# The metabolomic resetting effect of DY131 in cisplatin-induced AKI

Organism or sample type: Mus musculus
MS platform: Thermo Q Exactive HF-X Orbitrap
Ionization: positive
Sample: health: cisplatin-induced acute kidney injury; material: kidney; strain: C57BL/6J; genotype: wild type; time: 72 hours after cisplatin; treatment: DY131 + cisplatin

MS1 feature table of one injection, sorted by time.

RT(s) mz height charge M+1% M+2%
258 108.1 1.2e5 - - -
258 646.1 1.0e5 - - -
258 703.8 7.8e4 1 52 -
258 624.7 7.6e4 - - -
258 157.1 6.1e4 - - -
258 673.4 4.9e4 - - -
258 230.1 3.7e4 - - -
258 105.0 2.9e4 - - -
259 184.1 1.4e5 - - -
259 150.1 1.3e5 - - -
259 718.4 6.9e4 - - -
259 637.9 3.0e4 - - -
260 660.4 1.5e5 - - -
260 488.2 1.4e5 1 22 -
260 570.3 1.2e5 - - -
260 259.1 6.0e4 - - -
260 981.6 4.6e4 - - -
261 660.1 2.3e5 - - -
261 266.1 1.9e5 - - -
261 689.1 1.6e5 - - -
261 487.2 1.4e5 - - -
261 479.3 8.4e4 - - -
261 282.0 7.6e4 - - -
261 234.0 7.3e4 - - -
261 568.3 6.8e4 - - -
261 812.5 3.3e4 - - -
261 339.0 2.7e4 - - -
262 536.2 2.0e4 - - -
263 385.3 4.0e5 1 31 -
263 174.1 2.4e5 1 10 -
263 169.1 2.2e5 - - -
263 83.1 1.6e5 - - -
263 303.1 1.3e5 - - -
263 689.8 8.5e4 - - -
263 719.1 6.1e4 - - -
263 688.1 4.3e4 - - -
263 662.3 4.1e4 - - -
263 544.3 3.6e4 - - -
263 197.0 3.6e4 - - -
263 262.1 3.2e4 - - -
263 646.3 3.0e4 - - -
264 210.1 2.4e5 1 10 -
264 202.1 1.1e5 - - -
264 660.4 5.9e4 - - -
264 337.2 5.0e4 - - -
264 269.2 4.1e4 - - -
264 833.5 2.4e4 - - -
265 603.3 2.7e5 1 25 -
265 254.1 2.3e5 1 10 -
265 638.3 1.8e5 1 48 -
265 86.1 1.5e5 - - -
265 643.3 1.3e5 1 32 -
265 522.3 8.5e4 - - -
265 718.8 7.6e4 - - -
265 248.1 6.3e4 - - -
265 288.2 6.1e4 - - -
265 659.3 5.7e4 - - -
265 91.1 4.0e4 - - -
265 186.1 3.4e4 - - -
265 1024.6 3.3e4 - - -
265 119.1 2.2e4 - - -
265 181.2 2.0e4 - - -
266 196.0 4.2e5 - - -
266 84.1 2.5e5 - - -
266 226.2 1.5e5 - - -
266 270.1 7.9e4 - - -
266 143.1 7.3e4 - - -
266 117.1 6.9e4 - - -
266 733.1 6.6e4 - - -
266 151.1 6.3e4 - - -
266 900.0 6.2e4 - - -
266 620.4 4.9e4 - - -
266 877.5 4.5e4 1 77 -
266 856.0 2.8e4 - - -
266 834.0 2.4e4 - - -
266 733.8 2.3e4 - - -
266 323.2 2.2e4 - - -
267 85.1 2.7e5 - - -
267 88.1 2.3e5 - - -
267 163.1 1.7e5 - - -
267 110.1 1.3e5 - - -
267 217.2 8.1e4 - - -
267 98.1 6.4e4 - - -
267 878.0 5.8e4 - - -
267 900.5 5.4e4 - - -
267 95.1 5.1e4 - - -
267 620.7 4.6e4 - - -
267 156.1 4.2e4 - - -
267 343.1 3.6e4 - - -
267 109.1 2.9e4 - - -
267 82.0 2.8e4 - - -
267 813.5 1.9e4 - - -
267 243.1 1.9e4 - - -
267 225.2 1.9e4 - - -
267 213.1 1.9e4 - - -
268 74.1 3.4e5 1 8 -
268 129.1 2.1e5 - - -
268 548.3 1.1e5 - - -
268 204.1 1.0e5 - - -
268 256.1 7.6e4 - - -
268 508.3 6.7e4 - - -
268 173.1 6.0e4 - - -
268 299.1 4.8e4 - - -
268 421.3 2.8e4 - - -
268 121.1 2.3e4 - - -
268 133.1 2.1e4 - - -
268 331.1 1.8e4 - - -
269 337.3 3.0e5 1 26 26
269 524.3 1.8e5 - - -
269 921.5 1.2e5 1 54 -
269 944.1 1.1e5 1 33 -
269 943.6 9.9e4 1 55 -
269 234.0 9.7e4 1 15 -
269 304.2 8.8e4 - - -
269 650.4 8.1e4 - - -
269 256.3 4.9e4 - - -
269 738.9 4.1e4 - - -
269 184.1 2.8e4 - - -
270 139.1 2.6e5 - - -
270 664.4 1.8e5 - - -
270 190.1 1.5e5 - - -
270 965.6 1.3e5 1 69 -
270 650.1 1.1e5 - - -
270 649.7 1.1e5 1 28 -
270 922.0 9.2e4 - - -
270 252.2 8.3e4 - - -
270 635.0 7.9e4 - - -
270 635.4 7.2e4 - - -
270 161.0 5.5e4 - - -
270 234.2 2.5e4 - - -
270 164.1 1.7e4 - - -
270 233.1 1.6e4 - - -
270 313.3 1.4e5 1 22 -
270 987.6 1.1e5 1 84 -
270 496.3 9.5e4 - - -
270 209.2 3.4e4 - - -
271 280.1 4.0e5 - - -
271 664.7 1.7e5 - - -
271 302.1 1.4e5 - - -
271 966.1 1.3e5 - - -
271 988.1 1.3e5 - - -
271 665.1 1.0e5 - - -
271 1032.6 7.2e4 - - -
271 673.4 4.0e4 - - -
271 311.3 2.8e4 - - -
271 260.0 2.5e4 - - -
272 498.3 3.5e5 1 26 -
272 693.7 3.0e5 - - -
272 679.4 2.8e5 - - -
272 679.1 2.4e5 1 31 -
272 603.3 1.6e5 - - -
272 679.7 1.5e5 - - -
272 1010.1 1.4e5 - - -
272 1009.6 1.3e5 1 57 -
272 621.3 9.2e4 - - -
272 318.1 6.4e4 - - -
272 665.4 6.0e4 - - -
272 237.2 4.8e4 - - -
272 673.7 3.2e4 - - -
273 708.8 3.5e5 - - -
273 708.4 3.3e5 1 32 -
273 694.1 3.0e5 - - -
273 709.1 2.4e5 - - -
273 694.4 2.0e5 - - -
273 1032.1 1.0e5 1 33 -
273 335.1 2.7e4 - - -
273 122.5 2.4e4 - - -
273 393.2 1.3e4 - - -
273 621.7 1.1e4 - - -
274 581.3 1.3e5 - - -
274 1031.6 9.4e4 - - -
274 339.3 8.6e4 - - -
274 484.3 5.1e4 - - -
275 723.4 4.2e5 - - -
275 688.4 3.9e4 - - -
276 723.1 3.9e5 1 35 -
276 244.1 1.9e5 1 14 -
276 302.2 1.9e5 - - -
276 140.0 1.5e5 - - -
276 285.1 3.7e4 - - -
277 738.4 3.2e5 - - -
277 723.8 2.6e5 - - -
277 555.3 1.3e5 1 26 -
277 238.1 7.2e4 - - -
277 746.8 6.4e4 - - -
277 761.4 4.2e4 - - -
277 241.0 4.1e4 - - -
277 209.1 3.3e4 - - -
277 198.2 2.5e4 - - -
278 753.1 3.5e5 - - -
278 767.8 3.3e5 - - -
278 753.5 1.9e5 - - -
278 224.1 9.2e4 - - -
278 694.8 8.5e4 - - -
278 717.4 6.0e4 - - -
278 326.2 5.7e4 - - -
278 386.1 3.1e4 - - -
278 774.8 2.4e4 - - -
279 231.1 2.3e5 - - -
279 177.1 6.4e4 - - -
